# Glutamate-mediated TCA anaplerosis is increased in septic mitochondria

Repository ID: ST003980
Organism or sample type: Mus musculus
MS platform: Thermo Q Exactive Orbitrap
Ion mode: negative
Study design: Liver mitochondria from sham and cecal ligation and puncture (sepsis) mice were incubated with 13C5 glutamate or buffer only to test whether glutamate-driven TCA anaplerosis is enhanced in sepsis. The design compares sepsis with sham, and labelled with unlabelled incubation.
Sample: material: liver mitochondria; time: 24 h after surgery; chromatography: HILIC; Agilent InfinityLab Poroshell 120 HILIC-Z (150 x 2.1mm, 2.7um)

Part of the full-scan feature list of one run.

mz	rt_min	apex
112.972	30.37	2.9e5
263.213	30.37	2.2e5
326.188	30.38	5.0e6
413.376	30.38	2.2e6
566.251	30.38	4.6e5
95.952	30.38	4.4e5
529.307	30.38	3.7e5
152.996	30.38	3.2e5
425.308	30.38	2.8e5
476.280	30.38	2.4e5
246.151	30.38	2.4e5
590.251	30.39	5.6e5
428.351	30.39	2.8e5
373.046	30.39	2.2e5
312.219	30.41	3.0e5
370.345	30.42	6.2e5
430.366	30.42	6.0e5
425.376	30.42	3.5e5
589.277	30.43	4.4e5
496.413	30.43	2.8e5
337.185	30.44	7.4e5
395.260	30.45	3.1e5
281.174	30.46	7.9e5
473.397	30.46	6.1e5
391.273	30.46	4.4e5
637.276	30.46	3.1e5
497.295	30.47	6.0e5
429.335	30.47	3.3e5
362.255	30.48	3.1e6
455.423	30.48	5.2e5
325.195	30.49	1.0e6
207.166	30.49	2.7e5
338.211	30.49	2.2e5
325.172	30.50	4.2e5
589.390	30.50	4.0e5
321.221	30.50	3.9e5
165.041	30.51	1.2e6
149.010	30.51	5.0e5
371.292	30.51	3.5e5
213.186	30.52	6.8e5
651.376	30.52	2.1e5
297.244	30.52	2.1e6
346.251	30.52	8.8e5
386.238	30.52	7.6e5
657.459	30.52	4.7e5
265.182	30.52	3.9e5
408.223	30.52	2.5e5
407.188	30.53	1.2e6
183.012	30.53	4.1e5
81.298	30.53	2.5e5
434.238	30.54	6.1e5
495.274	30.54	2.3e5
457.377	30.54	2.1e5
338.271	30.55	4.6e5
433.333	30.55	2.3e5
410.238	30.56	3.0e5
413.376	30.57	3.1e6
271.229	30.57	1.9e6
885.545	30.57	1.0e6
397.356	30.57	4.2e5
514.380	30.57	2.9e5
449.353	30.57	2.7e5
353.175	30.58	2.7e6
338.315	30.58	6.3e5
538.424	30.58	3.8e5
453.287	30.58	2.6e5
325.197	30.59	5.0e5
645.305	30.59	4.0e5
100.934	30.59	3.5e5
478.403	30.59	3.3e5
281.241	30.59	2.6e5
541.399	30.59	2.2e5
130.944	30.60	3.6e5
367.245	30.60	3.5e5
237.187	30.61	1.5e6
886.549	30.62	5.4e5
363.252	30.64	1.0e6
332.271	30.64	3.4e5
337.312	30.65	2.6e6
344.245	30.65	2.1e6
319.229	30.65	8.4e5
613.524	30.65	5.5e5
570.285	30.65	4.6e5
443.387	30.65	2.5e5
284.224	30.66	1.7e6
272.224	30.66	1.4e6
283.256	30.66	5.9e5
354.227	30.66	3.1e5
168.176	30.66	2.9e5
434.238	30.67	4.9e5
861.546	30.67	2.3e5
621.305	30.68	4.5e6
429.335	30.68	3.6e5
339.201	30.72	4.1e6
557.290	30.72	1.1e6
332.272	30.72	3.5e5
452.280	30.72	2.6e5
344.281	30.72	2.6e5
125.097	30.73	3.0e6
143.108	30.73	4.7e5
